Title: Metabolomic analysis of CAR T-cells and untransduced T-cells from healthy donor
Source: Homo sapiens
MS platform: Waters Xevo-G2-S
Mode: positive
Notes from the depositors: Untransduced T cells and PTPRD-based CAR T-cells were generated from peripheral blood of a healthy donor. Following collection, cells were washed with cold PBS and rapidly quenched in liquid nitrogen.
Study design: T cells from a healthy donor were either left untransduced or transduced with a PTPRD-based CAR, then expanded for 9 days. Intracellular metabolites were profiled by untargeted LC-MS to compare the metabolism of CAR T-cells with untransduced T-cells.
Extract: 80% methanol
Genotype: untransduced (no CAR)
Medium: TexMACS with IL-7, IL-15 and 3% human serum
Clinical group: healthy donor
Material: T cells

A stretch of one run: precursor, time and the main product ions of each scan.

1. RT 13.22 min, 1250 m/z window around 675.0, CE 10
759.46; 34 / 481.30; 15 / 469.22; 26
453.23; 46 / 393.24; 18 / 379.19; 17
365.18; 19 / 349.21; 18 / 337.14; 17
296.24; 31 / 279.12; 62 / 242.30; 30
201.06; 60 / 186.24; 17 / 133.08; 38
100.96; 18 / 98.97; 43 / 84.97; 100

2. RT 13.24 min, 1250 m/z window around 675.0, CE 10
759.46; 18 / 469.21; 20 / 453.23; 49
437.27; 16 / 393.24; 19 / 379.19; 16
365.18; 20 / 349.21; 18 / 337.14; 16
305.18; 15 / 279.12; 69 / 242.30; 28
201.06; 62 / 186.24; 16 / 133.08; 28
100.96; 17 / 98.97; 41 / 84.97; 100

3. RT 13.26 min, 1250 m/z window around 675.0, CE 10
489.34; 16 / 453.23; 31 / 437.27; 15
431.30; 60 / 393.24; 18 / 379.19; 17
365.18; 19 / 349.21; 16 / 337.14; 15
305.18; 15 / 279.12; 61 / 242.30; 29
201.06; 56 / 186.24; 16 / 133.08; 16
100.96; 18 / 98.97; 42 / 84.97; 100

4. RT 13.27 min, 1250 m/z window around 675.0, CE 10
803.49; 15 / 489.35; 16 / 453.23; 13
432.30; 24 / 431.30; 100 / 393.24; 12
379.19; 12 / 365.18; 13 / 349.21; 13
332.36; 28 / 279.12; 46 / 242.30; 21
201.06; 42 / 171.15; 17 / 100.96; 13
98.97; 32 / 91.06; 26 / 84.97; 70

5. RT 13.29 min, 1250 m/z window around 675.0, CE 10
803.49; 9 / 489.34; 13 / 432.30; 13
431.30; 57 / 393.24; 8 / 365.18; 8
349.21; 8 / 333.36; 28 / 332.36; 100
279.12; 27 / 242.30; 12 / 240.29; 32
201.06; 23 / 171.15; 9 / 100.96; 8
98.97; 18 / 91.06; 46 / 84.97; 44

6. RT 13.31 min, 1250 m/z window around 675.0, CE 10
489.35; 12 / 452.22; 5 / 431.30; 20
379.19; 5 / 365.18; 5 / 349.21; 6
333.36; 26 / 332.36; 100 / 279.12; 18
242.30; 9 / 241.29; 5 / 240.29; 27
201.06; 17 / 127.02; 8 / 100.96; 6
98.97; 13 / 91.06; 36 / 84.97; 30

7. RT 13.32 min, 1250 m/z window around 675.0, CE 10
489.35; 21 / 437.27; 7 / 431.30; 12
379.19; 7 / 365.18; 8 / 349.21; 7
333.36; 26 / 332.36; 100 / 301.16; 9
279.12; 28 / 242.30; 12 / 240.29; 26
201.06; 25 / 127.02; 21 / 100.96; 8
98.97; 19 / 91.06; 34 / 84.97; 44

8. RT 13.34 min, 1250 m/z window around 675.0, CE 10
489.34; 42 / 453.21; 31 / 438.23; 28
437.23; 100 / 349.21; 12 / 337.14; 18
333.36; 24 / 332.36; 89 / 301.16; 16
279.12; 43 / 242.30; 19 / 240.29; 24
201.06; 39 / 127.02; 32 / 119.10; 19
98.97; 30 / 91.06; 36 / 84.97; 68

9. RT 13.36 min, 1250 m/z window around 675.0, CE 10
489.34; 6 / 455.21; 4 / 454.21; 10
453.21; 34 / 439.24; 5 / 438.23; 27
437.23; 100 / 337.13; 9 / 332.36; 8
279.12; 6 / 201.06; 6 / 119.10; 19
98.97; 4 / 91.06; 5 / 84.97; 10

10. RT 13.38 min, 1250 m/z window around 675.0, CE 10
489.34; 3 / 475.33; 4 / 455.21; 4
454.21; 8 / 453.21; 30 / 439.24; 4
438.23; 26 / 437.44; 4 / 437.23; 100
337.13; 8 / 119.10; 24 / 91.06; 3
84.97; 5

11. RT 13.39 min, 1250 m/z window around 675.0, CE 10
475.33; 7 / 455.21; 4 / 454.21; 8
453.21; 30 / 439.24; 4 / 438.23; 25
437.44; 4 / 437.23; 100 / 415.25; 3
337.13; 9 / 279.12; 3 / 119.10; 24
91.06; 3 / 84.97; 5

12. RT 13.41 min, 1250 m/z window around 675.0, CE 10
489.34; 4 / 475.33; 9 / 455.21; 4
454.21; 9 / 453.21; 34 / 439.24; 5
438.23; 26 / 437.44; 4 / 437.23; 100
409.21; 4 / 337.13; 9 / 279.12; 5
201.06; 4 / 119.10; 20 / 84.97; 7

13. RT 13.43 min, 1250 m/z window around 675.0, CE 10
489.35; 5 / 475.33; 8 / 454.21; 10
453.21; 37 / 438.23; 27 / 437.23; 100
432.24; 6 / 425.18; 5 / 410.21; 8
409.21; 34 / 337.13; 12 / 331.16; 12
279.12; 10 / 201.06; 8 / 175.03; 11
119.10; 17 / 98.97; 6 / 84.97; 14

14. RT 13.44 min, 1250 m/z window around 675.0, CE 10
454.21; 9 / 453.21; 35 / 438.23; 27
437.23; 100 / 425.18; 13 / 410.21; 22
409.21; 94 / 403.33; 8 / 387.23; 13
337.13; 14 / 331.16; 28 / 279.12; 17
241.20; 16 / 201.06; 15 / 175.03; 25
119.10; 15 / 98.97; 12 / 84.97; 26

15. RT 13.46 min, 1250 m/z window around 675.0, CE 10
519.36; 14 / 453.21; 34 / 438.23; 29
437.23; 100 / 425.18; 12 / 410.21; 20
409.21; 90 / 387.23; 13 / 337.13; 15
331.16; 28 / 279.12; 24 / 242.30; 11
241.20; 32 / 201.06; 22 / 175.03; 21
119.10; 15 / 98.97; 16 / 84.97; 36

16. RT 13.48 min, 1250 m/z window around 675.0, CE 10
647.42; 24 / 520.36; 24 / 519.36; 92
481.31; 18 / 453.21; 34 / 438.23; 28
437.23; 100 / 409.21; 54 / 337.13; 16
331.16; 15 / 279.12; 34 / 242.30; 15
241.20; 30 / 201.06; 32 / 171.15; 23
119.10; 14 / 98.97; 23 / 84.97; 50

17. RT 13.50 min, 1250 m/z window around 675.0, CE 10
647.42; 21 / 535.33; 8 / 520.36; 29
519.36; 100 / 481.31; 10 / 453.21; 18
438.23; 13 / 437.23; 48 / 409.21; 18
337.14; 9 / 279.12; 22 / 242.30; 9
241.20; 9 / 201.06; 20 / 171.15; 25
119.10; 8 / 98.97; 15 / 84.97; 35

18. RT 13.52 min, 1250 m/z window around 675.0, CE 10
647.42; 25 / 563.42; 24 / 520.36; 27
519.36; 100 / 453.21; 22 / 438.23; 16
437.23; 62 / 409.21; 18 / 365.18; 14
337.14; 14 / 284.35; 13 / 279.12; 47
242.30; 20 / 201.06; 42 / 171.15; 28
100.96; 13 / 98.97; 32 / 84.97; 72

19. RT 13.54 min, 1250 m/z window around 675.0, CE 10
691.45; 21 / 563.42; 49 / 525.34; 17
519.36; 61 / 453.21; 25 / 438.24; 18
437.23; 60 / 379.19; 17 / 365.18; 19
349.21; 18 / 284.35; 29 / 279.12; 69
242.30; 26 / 201.06; 58 / 171.15; 22
100.97; 17 / 98.97; 44 / 84.97; 100

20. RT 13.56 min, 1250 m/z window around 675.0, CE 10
691.45; 35 / 564.40; 31 / 563.40; 100
561.41; 13 / 525.34; 19 / 519.36; 22
453.22; 25 / 437.23; 26 / 379.19; 13
365.18; 13 / 349.21; 13 / 284.35; 24
279.12; 43 / 242.30; 18 / 201.06; 39
171.15; 27 / 98.97; 31 / 84.97; 68

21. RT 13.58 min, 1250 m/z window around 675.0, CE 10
692.45; 8 / 691.45; 21 / 579.36; 8
565.40; 7 / 564.39; 31 / 563.39; 100
561.41; 5 / 525.34; 10 / 453.22; 11
437.23; 8 / 365.18; 5 / 284.35; 8
279.12; 17 / 242.30; 7 / 201.06; 15
171.15; 23 / 98.97; 11 / 84.97; 25

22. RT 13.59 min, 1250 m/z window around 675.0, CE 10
692.45; 5 / 691.45; 16 / 579.36; 9
565.40; 7 / 564.39; 29 / 563.39; 100
561.41; 4 / 558.43; 5 / 525.34; 6
453.22; 5 / 437.23; 4 / 284.35; 6
279.12; 12 / 242.30; 5 / 201.06; 10
171.15; 21 / 98.97; 8 / 84.97; 19

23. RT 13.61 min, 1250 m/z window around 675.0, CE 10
691.44; 15 / 579.36; 9 / 565.40; 7
564.40; 30 / 563.39; 100 / 561.41; 6
525.34; 7 / 506.43; 6 / 453.22; 6
437.23; 5 / 365.18; 6 / 284.35; 7
279.12; 18 / 242.30; 8 / 201.06; 17
171.15; 22 / 98.97; 13 / 84.97; 28

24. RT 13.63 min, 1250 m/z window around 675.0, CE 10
735.47; 17 / 691.44; 13 / 564.40; 32
563.40; 100 / 561.41; 13 / 506.43; 10
437.27; 10 / 365.18; 11 / 351.16; 11
349.21; 10 / 284.35; 12 / 279.12; 36
242.30; 15 / 201.06; 31 / 171.15; 25
100.97; 11 / 98.97; 25 / 84.97; 54

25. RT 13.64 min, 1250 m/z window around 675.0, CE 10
736.48; 20 / 735.48; 53 / 608.42; 37
607.42; 100 / 569.37; 16 / 564.41; 26
563.41; 81 / 561.41; 15 / 402.39; 18
365.18; 14 / 284.35; 14 / 283.29; 37
279.12; 46 / 242.30; 19 / 201.06; 42
171.15; 38 / 98.97; 31 / 84.97; 67

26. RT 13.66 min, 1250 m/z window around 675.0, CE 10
736.48; 10 / 735.48; 25 / 623.39; 10
609.42; 8 / 608.42; 33 / 607.42; 100
602.46; 5 / 569.37; 9 / 564.41; 6
563.41; 19 / 402.39; 8 / 283.29; 15
279.12; 14 / 242.30; 6 / 201.06; 12
171.15; 25 / 98.97; 10 / 84.97; 22

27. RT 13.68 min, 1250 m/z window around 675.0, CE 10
736.48; 6 / 735.48; 17 / 623.39; 11
609.42; 8 / 608.42; 33 / 607.42; 100
602.46; 7 / 569.37; 7 / 563.41; 11
402.39; 4 / 365.18; 4 / 283.29; 7
279.12; 11 / 242.30; 5 / 201.06; 10
171.15; 23 / 98.97; 9 / 84.97; 18

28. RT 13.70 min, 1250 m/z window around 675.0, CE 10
735.48; 14 / 623.39; 12 / 609.42; 9
608.42; 34 / 607.42; 100 / 602.46; 8
569.37; 7 / 563.41; 14 / 326.40; 16
283.29; 8 / 279.12; 19 / 242.30; 8
201.06; 16 / 186.24; 8 / 171.15; 25
100.97; 6 / 98.97; 14 / 84.97; 28

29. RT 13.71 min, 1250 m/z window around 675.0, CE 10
779.51; 7 / 651.45; 5 / 608.42; 6
607.42; 18 / 563.41; 4 / 328.41; 3
327.41; 25 / 326.58; 4 / 326.41; 100
279.12; 7 / 242.30; 3 / 201.06; 6
186.24; 16 / 171.15; 6 / 98.97; 5
84.97; 11

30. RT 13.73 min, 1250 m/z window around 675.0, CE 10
779.51; 6 / 652.45; 5 / 651.45; 14
607.42; 4 / 327.41; 24 / 326.58; 4
326.41; 100 / 279.12; 4 / 201.06; 3
186.24; 13 / 171.15; 5 / 84.97; 6

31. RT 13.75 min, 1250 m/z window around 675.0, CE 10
780.51; 4 / 779.50; 9 / 667.42; 5
653.45; 4 / 652.45; 14 / 651.45; 39
607.42; 4 / 453.22; 3 / 400.38; 7
327.41; 24 / 326.58; 4 / 326.41; 100
279.12; 5 / 201.06; 5 / 186.24; 12
171.15; 10 / 98.97; 4 / 84.97; 8

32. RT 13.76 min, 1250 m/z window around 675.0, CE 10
779.51; 10 / 667.42; 9 / 653.45; 6
652.45; 23 / 651.45; 67 / 646.49; 5
453.22; 9 / 401.38; 11 / 400.38; 43
327.41; 25 / 326.41; 100 / 279.12; 11
201.06; 9 / 186.24; 13 / 171.15; 16
98.97; 7 / 85.04; 13 / 84.97; 16

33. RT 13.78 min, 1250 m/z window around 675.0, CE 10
823.53; 15 / 779.50; 7 / 667.42; 7
652.45; 20 / 651.45; 55 / 453.23; 11
401.38; 17 / 400.38; 64 / 327.41; 25
326.41; 100 / 279.12; 17 / 242.30; 7
201.06; 16 / 186.24; 16 / 171.15; 16
98.97; 12 / 85.04; 19 / 84.97; 26

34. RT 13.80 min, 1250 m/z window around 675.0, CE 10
824.54; 16 / 823.53; 37 / 696.48; 22
695.48; 52 / 652.45; 11 / 651.45; 33
401.38; 11 / 400.38; 43 / 327.41; 27
326.41; 100 / 279.12; 23 / 242.30; 9
201.06; 20 / 186.24; 18 / 171.15; 24
98.97; 18 / 85.03; 11 / 84.97; 36

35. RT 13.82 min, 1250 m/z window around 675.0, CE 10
824.54; 12 / 823.53; 28 / 711.45; 13
697.48; 11 / 696.48; 39 / 695.48; 100
690.52; 7 / 651.45; 14 / 400.37; 17
327.41; 17 / 326.41; 65 / 279.12; 18
242.30; 9 / 201.06; 16 / 186.24; 12
171.15; 26 / 98.97; 14 / 84.97; 29

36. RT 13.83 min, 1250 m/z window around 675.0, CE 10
824.54; 8 / 823.54; 17 / 711.45; 13
697.48; 10 / 696.48; 39 / 695.48; 100
690.52; 9 / 651.45; 10 / 400.38; 11
327.41; 14 / 326.41; 53 / 279.12; 20
242.30; 8 / 201.06; 17 / 186.24; 11
171.15; 24 / 98.97; 15 / 84.97; 30

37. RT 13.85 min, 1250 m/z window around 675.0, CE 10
868.57; 15 / 867.57; 33 / 823.54; 14
711.45; 14 / 696.48; 37 / 695.48; 100
651.45; 12 / 400.37; 13 / 365.18; 12
327.41; 21 / 326.41; 80 / 279.12; 36
242.30; 16 / 201.06; 33 / 186.24; 19
171.15; 31 / 98.97; 27 / 84.97; 52

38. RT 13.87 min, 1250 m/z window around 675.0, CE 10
868.57; 33 / 867.57; 74 / 740.50; 38
739.51; 86 / 696.48; 25 / 695.48; 65
437.27; 18 / 365.18; 19 / 349.21; 18
327.41; 28 / 326.41; 100 / 279.12; 55
242.30; 23 / 201.06; 49 / 186.24; 24
171.15; 47 / 98.97; 40 / 84.97; 81

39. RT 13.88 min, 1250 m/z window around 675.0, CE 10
868.57; 16 / 867.56; 33 / 755.48; 15
741.51; 12 / 740.51; 42 / 739.51; 100
695.48; 19 / 365.18; 11 / 327.41; 13
326.40; 51 / 279.12; 32 / 242.30; 13
201.06; 27 / 186.24; 13 / 171.15; 32
100.96; 10 / 98.97; 22 / 84.97; 46

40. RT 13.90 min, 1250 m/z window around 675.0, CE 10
911.60; 14 / 867.56; 18 / 755.48; 15
741.51; 11 / 740.51; 40 / 739.51; 100
695.48; 13 / 365.18; 11 / 351.16; 11
327.41; 13 / 326.40; 48 / 279.12; 32
242.30; 13 / 201.06; 28 / 186.24; 14
171.15; 27 / 98.97; 24 / 84.97; 50

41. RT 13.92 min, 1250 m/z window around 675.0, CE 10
912.60; 27 / 911.59; 54 / 740.51; 40
739.51; 100 / 467.29; 20 / 425.25; 23
365.18; 22 / 351.16; 20 / 327.41; 22
326.40; 90 / 279.12; 61 / 242.30; 27
201.06; 55 / 186.24; 25 / 171.15; 44
100.96; 20 / 98.97; 46 / 84.97; 95

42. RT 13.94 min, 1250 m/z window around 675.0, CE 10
912.60; 32 / 911.60; 67 / 784.54; 38
783.54; 82 / 739.51; 43 / 467.29; 22
365.18; 24 / 351.16; 23 / 327.41; 21
326.41; 84 / 279.12; 69 / 242.30; 28
201.06; 61 / 186.24; 26 / 171.15; 50
100.96; 22 / 98.97; 50 / 84.97; 100

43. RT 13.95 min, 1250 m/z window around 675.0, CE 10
911.60; 32 / 799.51; 17 / 784.54; 45
783.54; 100 / 739.51; 19 / 426.39; 46
371.19; 16 / 365.18; 19 / 351.16; 18
349.21; 19 / 326.41; 64 / 279.12; 58
242.30; 23 / 201.06; 49 / 186.24; 22
171.15; 41 / 98.97; 40 / 84.97; 84

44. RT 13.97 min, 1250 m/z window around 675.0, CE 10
955.62; 22 / 784.54; 24 / 783.54; 52
427.40; 28 / 426.39; 100 / 415.27; 22
414.27; 71 / 365.18; 14 / 351.16; 13
326.40; 46 / 279.12; 42 / 242.30; 19
201.06; 37 / 186.24; 16 / 171.15; 24
98.97; 31 / 85.04; 26 / 84.97; 62

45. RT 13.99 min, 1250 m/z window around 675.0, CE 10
955.62; 17 / 827.56; 11 / 783.54; 15
427.40; 21 / 426.39; 71 / 415.27; 28
414.27; 100 / 396.26; 19 / 392.29; 20
374.27; 11 / 326.41; 27 / 308.22; 17
279.12; 26 / 201.06; 24 / 171.15; 14
98.97; 20 / 85.04; 17 / 84.97; 38

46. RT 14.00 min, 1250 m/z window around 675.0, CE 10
955.62; 13 / 828.57; 12 / 827.57; 26
427.40; 13 / 426.39; 44 / 415.27; 26
414.27; 100 / 396.26; 16 / 392.29; 21
374.27; 11 / 326.40; 27 / 308.22; 17
279.12; 26 / 242.30; 11 / 201.06; 23
171.15; 13 / 98.97; 19 / 84.97; 40

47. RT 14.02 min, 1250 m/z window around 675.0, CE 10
828.57; 20 / 827.57; 44 / 426.39; 41
415.27; 27 / 414.27; 100 / 392.29; 22
365.18; 19 / 351.16; 17 / 326.40; 51
308.22; 17 / 279.12; 53 / 242.30; 21
201.06; 48 / 186.24; 19 / 171.15; 24
100.97; 18 / 98.97; 40 / 84.97; 79

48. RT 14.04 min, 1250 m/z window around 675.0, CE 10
999.65; 29 / 827.57; 29 / 511.32; 22
426.39; 32 / 414.27; 51 / 371.19; 21
365.18; 24 / 351.16; 23 / 349.21; 22
326.40; 58 / 279.12; 62 / 242.30; 32
201.06; 59 / 186.24; 26 / 171.15; 27
100.96; 21 / 98.97; 51 / 84.97; 100

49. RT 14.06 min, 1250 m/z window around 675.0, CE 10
999.66; 21 / 871.60; 29 / 426.39; 23
414.27; 26 / 393.24; 19 / 371.19; 20
365.18; 24 / 351.16; 22 / 349.21; 21
326.41; 58 / 279.12; 69 / 242.30; 30
201.06; 63 / 186.24; 23 / 171.15; 25
100.96; 23 / 98.97; 51 / 84.97; 100

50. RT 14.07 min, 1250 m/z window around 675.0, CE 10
871.60; 30 / 437.27; 19 / 426.39; 19
393.24; 19 / 371.19; 20 / 365.18; 27
357.18; 21 / 351.16; 25 / 349.21; 23
326.41; 57 / 279.12; 69 / 242.30; 30
201.06; 61 / 186.24; 23 / 171.15; 23
100.96; 21 / 98.97; 49 / 84.97; 100

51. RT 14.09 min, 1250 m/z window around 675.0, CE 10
437.27; 19 / 400.41; 19 / 393.24; 19
371.19; 19 / 365.18; 24 / 360.39; 19
357.18; 20 / 351.16; 23 / 349.21; 21
326.40; 52 / 279.12; 68 / 242.30; 29
201.06; 59 / 186.24; 22 / 171.15; 20
100.96; 20 / 98.97; 50 / 84.97; 100

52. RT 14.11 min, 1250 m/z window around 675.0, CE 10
547.39; 23 / 437.27; 21 / 371.19; 22
365.18; 27 / 360.39; 43 / 351.16; 22
349.21; 23 / 326.41; 54 / 310.26; 20
305.18; 19 / 279.12; 68 / 242.30; 29
201.06; 60 / 186.24; 23 / 100.96; 22
98.97; 49 / 91.06; 22 / 84.97; 100

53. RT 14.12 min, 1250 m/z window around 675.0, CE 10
547.39; 34 / 445.32; 27 / 437.27; 20
371.19; 20 / 365.18; 24 / 360.39; 35
357.18; 21 / 351.16; 25 / 349.21; 23
326.41; 53 / 310.26; 58 / 279.12; 65
242.30; 31 / 201.06; 56 / 186.24; 22
100.96; 22 / 98.97; 52 / 84.97; 100

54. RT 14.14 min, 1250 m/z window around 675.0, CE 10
547.38; 42 / 371.19; 22 / 365.18; 24
360.39; 23 / 359.27; 42 / 357.17; 21
351.16; 22 / 349.21; 22 / 326.40; 47
310.26; 64 / 305.18; 19 / 279.12; 66
242.30; 29 / 201.06; 61 / 186.24; 23
100.96; 19 / 98.97; 50 / 84.97; 100

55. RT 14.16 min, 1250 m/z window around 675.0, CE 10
547.39; 47 / 437.27; 20 / 393.24; 20
371.19; 21 / 365.18; 24 / 359.27; 59
351.16; 22 / 349.21; 21 / 326.41; 50
310.26; 48 / 305.18; 20 / 279.12; 65
242.30; 30 / 201.06; 60 / 186.24; 23
100.96; 23 / 98.97; 50 / 84.97; 100

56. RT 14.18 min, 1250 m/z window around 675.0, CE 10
547.39; 30 / 512.34; 29 / 511.33; 100
393.24; 13 / 365.18; 14 / 359.27; 24
351.16; 14 / 349.21; 14 / 327.10; 26
326.40; 29 / 310.26; 18 / 279.12; 42
242.30; 19 / 201.06; 37 / 152.07; 15
100.97; 14 / 98.97; 32 / 84.97; 62

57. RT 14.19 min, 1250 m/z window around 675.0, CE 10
547.39; 9 / 527.31; 8 / 513.34; 7
512.33; 28 / 511.33; 100 / 489.35; 8
349.09; 14 / 328.11; 9 / 327.11; 44
326.41; 10 / 279.12; 15 / 242.30; 6
215.04; 11 / 201.06; 13 / 153.08; 9
152.07; 17 / 98.97; 11 / 84.97; 21

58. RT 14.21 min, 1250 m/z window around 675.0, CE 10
547.39; 8 / 527.31; 9 / 512.33; 28
511.33; 100 / 489.35; 13 / 443.26; 11
349.09; 22 / 328.11; 13 / 327.11; 65
326.41; 10 / 279.12; 13 / 251.07; 8
215.04; 14 / 201.06; 13 / 153.08; 11
152.07; 19 / 98.97; 11 / 84.97; 21

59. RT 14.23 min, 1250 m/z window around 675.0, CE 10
547.39; 14 / 512.33; 28 / 511.33; 100
489.35; 18 / 444.27; 12 / 443.26; 46
349.09; 28 / 328.11; 17 / 327.11; 80
326.41; 19 / 279.12; 30 / 242.30; 13
215.04; 16 / 201.06; 25 / 153.08; 12
152.07; 22 / 98.97; 23 / 84.97; 43

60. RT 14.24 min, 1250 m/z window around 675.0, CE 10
621.47; 28 / 547.40; 25 / 512.33; 25
511.33; 94 / 459.37; 24 / 443.26; 96
365.18; 28 / 351.16; 24 / 349.09; 31
327.10; 89 / 326.41; 43 / 279.12; 69
242.30; 31 / 201.06; 60 / 186.24; 25
152.07; 26 / 98.97; 52 / 84.97; 100

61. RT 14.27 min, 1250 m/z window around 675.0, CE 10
621.47; 23 / 553.25; 23 / 534.38; 29
533.38; 100 / 511.33; 22 / 459.37; 14
365.18; 16 / 351.16; 14 / 349.21; 14
327.10; 26 / 326.41; 24 / 324.35; 17
279.12; 42 / 242.30; 18 / 201.06; 36
185.17; 22 / 98.97; 32 / 84.97; 60

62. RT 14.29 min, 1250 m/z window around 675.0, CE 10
621.47; 19 / 534.38; 29 / 533.38; 100
511.33; 11 / 417.38; 20 / 395.40; 11
371.19; 10 / 369.41; 12 / 365.18; 10
327.10; 14 / 326.40; 18 / 324.35; 17
279.12; 30 / 242.30; 13 / 201.06; 26
185.17; 22 / 98.97; 23 / 84.97; 43

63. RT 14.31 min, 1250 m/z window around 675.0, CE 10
621.47; 36 / 534.38; 29 / 533.37; 100
437.27; 16 / 417.38; 43 / 395.40; 28
393.24; 16 / 369.41; 20 / 365.18; 16
327.10; 17 / 326.41; 28 / 324.35; 27
279.12; 44 / 242.30; 19 / 201.06; 39
185.17; 22 / 98.97; 34 / 84.97; 64

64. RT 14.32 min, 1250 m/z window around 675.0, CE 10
621.47; 63 / 577.41; 69 / 533.37; 68
437.27; 24 / 417.38; 61 / 395.40; 33
369.41; 25 / 365.18; 25 / 357.18; 24
351.16; 25 / 326.41; 40 / 324.35; 52
279.12; 67 / 242.30; 31 / 201.06; 60
185.17; 29 / 98.97; 53 / 84.97; 100

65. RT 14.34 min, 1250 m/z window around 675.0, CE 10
621.47; 24 / 619.46; 9 / 593.38; 11
578.41; 32 / 577.41; 100 / 533.38; 13
437.27; 9 / 417.38; 13 / 365.18; 9
351.16; 9 / 326.40; 14 / 324.35; 20
279.12; 24 / 242.30; 12 / 201.06; 21
185.17; 23 / 98.97; 19 / 84.97; 35

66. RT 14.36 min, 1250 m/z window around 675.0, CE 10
621.47; 17 / 619.46; 7 / 593.38; 11
579.41; 8 / 578.41; 32 / 577.41; 100
437.27; 7 / 417.38; 6 / 365.18; 7
357.18; 6 / 326.41; 10 / 324.35; 12
279.12; 19 / 242.30; 8 / 201.06; 16
185.17; 23 / 98.97; 13 / 84.97; 26

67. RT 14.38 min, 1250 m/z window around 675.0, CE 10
622.47; 9 / 621.47; 28 / 619.46; 10
593.38; 12 / 578.41; 31 / 577.41; 100
481.30; 9 / 437.27; 9 / 365.18; 10
349.21; 9 / 326.41; 14 / 324.35; 13
279.12; 25 / 242.30; 11 / 201.06; 22
185.17; 22 / 98.97; 18 / 84.97; 36

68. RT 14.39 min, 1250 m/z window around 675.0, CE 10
622.45; 36 / 621.45; 100 / 619.46; 16
578.41; 23 / 577.41; 78 / 437.27; 16
365.18; 17 / 357.18; 15 / 351.16; 16
326.40; 24 / 324.35; 18 / 279.12; 43
268.29; 20 / 242.30; 20 / 201.06; 39
185.17; 30 / 98.97; 31 / 84.97; 61

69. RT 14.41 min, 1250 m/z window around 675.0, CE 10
637.41; 11 / 623.44; 9 / 622.44; 34
621.44; 100 / 619.46; 7 / 577.41; 17
437.27; 7 / 371.19; 7 / 365.17; 8
326.41; 11 / 324.35; 7 / 279.12; 20
268.28; 14 / 242.30; 9 / 201.06; 17
185.17; 21 / 98.97; 15 / 84.97; 29

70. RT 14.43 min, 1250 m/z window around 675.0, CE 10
637.41; 13 / 623.44; 9 / 622.44; 34
621.44; 100 / 616.48; 7 / 597.41; 7
577.41; 9 / 437.27; 6 / 365.18; 7
326.41; 10 / 311.32; 8 / 279.12; 18
268.29; 11 / 242.30; 8 / 201.06; 16
185.17; 21 / 98.97; 13 / 84.97; 25

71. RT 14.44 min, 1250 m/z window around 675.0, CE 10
665.47; 20 / 637.41; 13 / 622.44; 35
621.44; 100 / 577.41; 12 / 481.30; 10
371.19; 11 / 365.18; 11 / 351.16; 11
349.21; 11 / 326.41; 16 / 279.12; 30
268.29; 11 / 242.30; 13 / 201.06; 26
185.17; 22 / 98.97; 23 / 84.97; 41

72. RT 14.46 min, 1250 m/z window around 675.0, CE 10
666.47; 36 / 665.47; 100 / 622.44; 20
621.44; 63 / 591.43; 15 / 371.19; 15
365.18; 14 / 357.18; 14 / 351.16; 14
326.40; 21 / 279.12; 38 / 242.31; 18
201.06; 34 / 186.24; 13 / 185.17; 31
133.10; 14 / 98.97; 28 / 84.97; 56

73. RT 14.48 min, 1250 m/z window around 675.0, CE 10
681.44; 15 / 667.47; 10 / 666.47; 35
665.47; 100 / 621.45; 24 / 591.43; 10
365.18; 10 / 357.18; 9 / 351.16; 9
326.40; 13 / 279.12; 25 / 242.30; 11
201.06; 22 / 185.17; 23 / 184.09; 9
133.10; 9 / 98.97; 18 / 84.97; 35

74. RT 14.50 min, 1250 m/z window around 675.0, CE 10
709.50; 12 / 681.44; 15 / 666.47; 34
665.47; 100 / 621.45; 23 / 591.43; 14
371.19; 12 / 365.17; 13 / 357.18; 12
351.16; 12 / 349.21; 12 / 326.41; 19
279.12; 34 / 242.30; 15 / 201.06; 30
185.17; 23 / 98.97; 26 / 84.97; 49
